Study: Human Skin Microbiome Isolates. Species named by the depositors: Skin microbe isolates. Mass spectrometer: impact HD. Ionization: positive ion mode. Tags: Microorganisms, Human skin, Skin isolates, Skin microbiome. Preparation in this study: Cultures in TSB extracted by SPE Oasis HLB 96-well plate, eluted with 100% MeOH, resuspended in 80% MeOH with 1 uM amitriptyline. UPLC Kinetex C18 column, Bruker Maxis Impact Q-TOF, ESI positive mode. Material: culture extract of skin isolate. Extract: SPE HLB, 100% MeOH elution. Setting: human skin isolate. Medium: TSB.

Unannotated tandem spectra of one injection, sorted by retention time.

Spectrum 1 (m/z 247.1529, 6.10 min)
(98.030, 4.8), (107.035, 14.9), (120.059, 9.6), (124.064, 100.0), (125.067, 4.1), (148.066, 24.9)
(165.093, 12.9), (189.094, 6.0)

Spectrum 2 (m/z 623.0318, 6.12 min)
(125.969, 4.6), (289.932, 7.2), (291.928, 4.6), (329.949, 4.9), (331.944, 13.4), (333.940, 4.8)
(351.952, 8.7), (353.947, 5.3), (373.956, 5.7), (393.964, 22.3), (395.960, 5.1), (413.971, 15.0)
(415.966, 14.0), (455.983, 19.8), (457.979, 5.9), (475.990, 22.9), (477.985, 37.7), (478.983, 4.5)
(540.005, 100.0), (541.007, 8.9), (558.015, 34.2), (623.031, 93.2)

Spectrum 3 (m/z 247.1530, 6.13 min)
(83.034, 5.9), (98.034, 4.6), (107.034, 6.9), (120.059, 12.2), (124.064, 100.0), (125.068, 5.1)
(148.065, 24.9), (149.067, 3.6), (153.047, 6.9), (154.053, 12.3), (165.093, 8.5)

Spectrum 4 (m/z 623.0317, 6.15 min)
(269.925, 6.3), (274.921, 4.3), (289.932, 8.5), (291.928, 5.0), (329.950, 4.8), (331.945, 13.7)
(333.939, 4.9), (351.953, 10.7), (352.938, 4.3), (353.947, 5.0), (373.957, 5.1), (393.965, 26.4)
(413.971, 14.5), (415.967, 14.5), (455.984, 21.8), (457.978, 7.6), (475.990, 24.4), (477.986, 42.0)
(540.004, 100.0), (541.006, 10.1), (558.014, 32.7), (623.031, 93.3)

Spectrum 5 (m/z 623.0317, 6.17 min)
(125.968, 4.7), (269.925, 6.0), (287.936, 4.5), (289.932, 8.2), (290.916, 5.8), (291.928, 4.8)
(329.951, 5.0), (331.946, 13.6), (351.951, 11.5), (353.947, 5.1), (393.964, 25.9), (413.971, 16.7)
(415.967, 14.6), (455.983, 22.5), (457.981, 7.7), (475.991, 25.0), (477.986, 39.2), (478.982, 4.5)
(540.004, 100.0), (541.009, 11.1), (558.015, 32.4), (623.032, 88.0)

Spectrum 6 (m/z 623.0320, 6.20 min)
(269.925, 4.9), (287.936, 5.4), (289.932, 7.7), (290.916, 5.5), (291.927, 4.2), (331.945, 13.9)
(351.952, 9.0), (353.947, 5.1), (373.958, 4.5), (391.968, 4.7), (393.964, 23.7), (413.970, 15.0)
(415.965, 14.4), (455.982, 20.5), (457.980, 6.1), (475.989, 23.1), (477.986, 41.0), (478.983, 4.5)
(540.004, 100.0), (541.005, 10.6), (558.015, 31.8), (623.031, 86.0)

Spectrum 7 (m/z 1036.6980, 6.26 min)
(199.165, 11.3), (227.161, 19.4), (229.102, 16.2), (245.173, 11.5), (328.181, 17.6), (342.194, 20.9)
(352.243, 15.4), (370.252, 15.1), (395.257, 12.9), (441.263, 30.0), (442.266, 20.0), (447.318, 11.3)
(465.329, 19.4), (483.339, 23.6), (554.356, 20.5), (578.419, 12.4), (596.424, 25.1), (667.443, 11.5)
(685.448, 100.0), (686.461, 39.9), (695.499, 13.0), (1036.693, 65.0)

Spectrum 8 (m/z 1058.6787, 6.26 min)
(509.468, 1.6), (568.389, 1.7), (915.449, 1.8), (1058.680, 100.0)

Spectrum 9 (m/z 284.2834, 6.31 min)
(81.044, 4.4), (83.059, 11.0), (88.049, 11.3), (89.052, 4.6), (100.050, 5.0), (102.066, 5.5)
(105.047, 5.5), (116.085, 6.0), (121.078, 5.0), (134.075, 6.8), (135.096, 5.0), (284.283, 100.0)

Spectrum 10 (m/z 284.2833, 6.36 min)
(67.024, 3.6), (86.030, 3.8), (88.048, 14.4), (95.060, 3.6), (102.065, 10.0), (111.055, 5.0)
(130.101, 3.6), (284.283, 100.0)

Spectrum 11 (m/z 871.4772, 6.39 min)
(111.093, 2.0), (123.093, 1.8), (194.985, 2.8), (256.945, 4.8), (274.956, 70.0), (275.963, 3.8)
(299.248, 95.7), (300.251, 21.9), (301.251, 2.3), (349.001, 4.1), (350.001, 2.3), (381.293, 1.6)
(401.206, 4.6), (475.239, 2.1), (493.248, 5.6), (555.210, 7.3), (556.208, 2.6), (573.218, 100.0)
(574.225, 22.1), (575.228, 3.8), (871.473, 21.4)

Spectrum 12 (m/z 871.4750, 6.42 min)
(120.941, 1.7), (176.975, 3.5), (243.217, 3.0), (256.950, 12.4), (274.957, 69.6), (275.964, 3.0)
(299.247, 100.0), (300.251, 21.5), (301.255, 3.2), (323.089, 2.9), (349.006, 4.4), (401.203, 2.7)
(493.248, 3.4), (555.208, 6.6), (573.219, 92.1), (574.221, 24.7), (575.226, 4.3), (853.453, 2.9)
(871.473, 24.0)

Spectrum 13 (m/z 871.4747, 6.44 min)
(95.060, 2.0), (176.973, 2.6), (194.986, 3.4), (243.222, 1.7), (256.947, 12.8), (274.957, 50.0)
(275.960, 2.7), (299.247, 100.0), (300.254, 19.4), (301.254, 2.7), (323.085, 1.9), (330.985, 1.7)
(348.999, 4.6), (401.199, 3.4), (402.202, 1.9), (555.206, 6.0), (556.218, 2.4), (573.220, 99.4)
(574.221, 25.3), (575.219, 3.6), (869.489, 1.7), (871.474, 19.8)

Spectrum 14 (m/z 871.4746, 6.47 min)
(111.091, 2.7), (137.110, 1.9), (194.983, 4.7), (243.214, 3.4), (256.947, 6.5), (274.957, 66.6)
(275.962, 5.0), (299.247, 93.7), (300.252, 19.1), (301.257, 3.2), (349.001, 3.0), (401.206, 2.6)
(419.206, 2.3), (493.249, 3.3), (555.210, 9.8), (573.219, 100.0), (574.223, 23.3), (575.230, 4.1)
(871.474, 28.5)

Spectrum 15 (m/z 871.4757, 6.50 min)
(109.078, 2.0), (176.972, 2.6), (194.990, 3.1), (243.217, 3.4), (256.944, 7.3), (274.958, 72.3)
(275.955, 2.6), (276.963, 2.9), (299.208, 2.0), (299.248, 96.4), (300.250, 24.7), (301.247, 3.5)
(348.997, 4.3), (401.206, 2.0), (493.251, 4.4), (555.211, 7.0), (556.207, 3.3), (573.218, 100.0)
(574.222, 20.3), (575.223, 3.9), (647.251, 2.4), (871.471, 22.8)

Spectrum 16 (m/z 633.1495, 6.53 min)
(197.063, 5.4), (281.121, 4.5), (355.057, 4.0), (357.066, 5.2), (630.467, 5.1), (633.148, 100.0)

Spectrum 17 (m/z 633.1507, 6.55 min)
(223.052, 3.1), (225.044, 2.4), (226.027, 2.0), (304.014, 2.2), (349.165, 1.9), (357.052, 2.6)
(361.016, 2.6), (631.496, 1.9), (633.149, 100.0)

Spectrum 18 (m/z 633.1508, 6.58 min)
(149.024, 2.1), (184.871, 3.5), (223.049, 2.6), (225.045, 2.9), (263.111, 2.1), (266.985, 2.5)
(285.000, 2.4), (285.993, 2.6), (286.997, 4.2), (299.051, 3.3), (300.061, 1.8), (301.046, 2.1)
(355.062, 2.1), (356.065, 3.1), (357.058, 6.3), (358.055, 3.3), (359.011, 1.7), (359.050, 1.8)
(371.096, 1.8), (631.438, 3.3), (631.479, 2.8), (633.149, 100.0)

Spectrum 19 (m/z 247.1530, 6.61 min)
(66.005, 2.3), (83.033, 4.3), (98.035, 3.0), (107.036, 11.5), (120.058, 8.9), (124.064, 100.0)
(125.066, 5.1), (131.026, 2.8), (148.065, 25.6), (154.053, 5.4), (165.093, 11.2), (206.125, 2.4)

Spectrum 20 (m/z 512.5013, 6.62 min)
(90.950, 5.7), (123.018, 6.6), (172.960, 7.4), (184.870, 6.6), (223.075, 4.8), (228.218, 11.7)
(237.096, 5.3), (255.107, 7.4), (256.251, 81.2), (257.251, 17.1), (274.266, 11.5), (283.252, 100.0)
(284.255, 24.8), (311.284, 5.3), (453.234, 6.7), (512.500, 61.9)

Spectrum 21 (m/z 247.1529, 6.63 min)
(83.033, 5.4), (98.035, 3.8), (107.036, 10.1), (120.056, 7.7), (124.064, 100.0), (125.069, 6.1)
(148.067, 35.0), (154.056, 4.5), (165.092, 7.4), (189.098, 3.1)

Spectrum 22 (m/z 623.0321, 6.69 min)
(125.969, 4.6), (269.926, 5.8), (287.936, 4.5), (289.933, 8.0), (290.918, 4.8), (329.949, 4.5)
(331.945, 13.7), (351.952, 9.5), (353.946, 4.5), (373.958, 4.9), (393.964, 26.0), (395.959, 4.3)
(413.971, 16.7), (415.966, 13.2), (455.983, 22.1), (457.978, 7.3), (475.989, 25.7), (477.986, 38.4)
(540.004, 100.0), (541.007, 11.3), (558.015, 34.0), (623.031, 77.6)

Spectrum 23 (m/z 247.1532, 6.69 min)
(70.037, 2.9), (83.033, 5.8), (107.035, 15.0), (124.064, 100.0), (125.050, 2.4), (125.067, 6.3)
(148.066, 22.4), (154.053, 3.7), (165.095, 8.6), (189.095, 3.6)

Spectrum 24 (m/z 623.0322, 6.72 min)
(269.925, 4.5), (287.935, 4.9), (289.932, 7.8), (290.918, 4.9), (291.928, 5.2), (331.945, 14.3)
(333.940, 4.6), (351.952, 9.6), (353.950, 6.0), (373.958, 4.2), (391.969, 4.5), (393.965, 23.0)
(413.972, 17.2), (415.966, 15.5), (455.983, 22.3), (457.978, 7.7), (475.990, 23.9), (477.986, 36.5)
(540.005, 100.0), (541.007, 10.5), (558.016, 32.0), (623.032, 90.0)

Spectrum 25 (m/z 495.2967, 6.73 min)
(184.870, 5.1), (237.093, 2.8), (295.154, 2.9), (441.208, 4.7), (493.277, 5.4), (493.358, 2.7)
(495.298, 100.0)

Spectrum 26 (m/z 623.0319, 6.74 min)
(269.925, 5.6), (287.937, 4.8), (289.932, 5.9), (290.917, 4.2), (291.929, 5.7), (331.946, 13.3)
(333.942, 4.6), (351.953, 9.5), (353.947, 6.6), (373.956, 5.5), (393.964, 25.6), (413.971, 14.2)
(415.967, 14.8), (455.983, 22.9), (457.979, 6.1), (475.989, 23.7), (477.985, 39.4), (478.985, 4.8)
(540.004, 100.0), (541.006, 9.6), (558.015, 32.8), (623.032, 95.4)

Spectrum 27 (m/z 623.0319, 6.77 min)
(269.927, 4.5), (287.938, 4.0), (289.932, 6.7), (290.918, 4.8), (329.948, 4.0), (331.945, 11.9)
(333.940, 4.0), (351.952, 8.2), (353.948, 5.6), (373.957, 4.1), (393.965, 19.9), (395.960, 4.6)
(413.972, 12.8), (415.968, 12.5), (455.984, 18.9), (457.980, 5.9), (475.990, 20.5), (477.985, 36.1)
(540.004, 100.0), (541.005, 8.6), (558.016, 32.5), (623.032, 86.8)

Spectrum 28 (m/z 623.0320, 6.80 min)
(269.925, 3.6), (287.938, 4.3), (289.932, 7.6), (329.950, 4.2), (331.945, 12.0), (333.940, 3.5)
(351.952, 8.3), (353.947, 4.5), (373.959, 3.9), (393.964, 23.4), (395.960, 5.0), (413.972, 13.3)
(415.967, 11.4), (455.983, 19.1), (457.981, 6.3), (475.990, 19.7), (477.985, 38.5), (478.981, 3.8)
(540.004, 100.0), (541.007, 10.2), (558.014, 32.5), (623.031, 87.8)

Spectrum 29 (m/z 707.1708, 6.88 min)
(184.871, 5.5), (223.048, 2.0), (356.066, 3.2), (357.060, 4.7), (495.268, 3.6), (537.476, 2.8)
(551.326, 3.2), (552.340, 2.2), (607.388, 2.1), (663.447, 2.5), (705.366, 1.8), (707.170, 100.0)

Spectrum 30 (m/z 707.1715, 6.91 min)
(123.057, 1.5), (179.048, 1.8), (184.872, 1.7), (223.048, 3.2), (226.936, 2.5), (266.988, 2.1)
(284.807, 1.8), (301.043, 2.0), (355.062, 2.5), (356.060, 2.2), (357.060, 1.7), (361.021, 1.7)
(431.079, 1.8), (437.194, 1.7), (495.260, 1.8), (535.465, 1.5), (537.487, 3.1), (551.329, 2.5)
(607.396, 1.6), (705.473, 1.5), (705.517, 2.4), (707.172, 100.0)
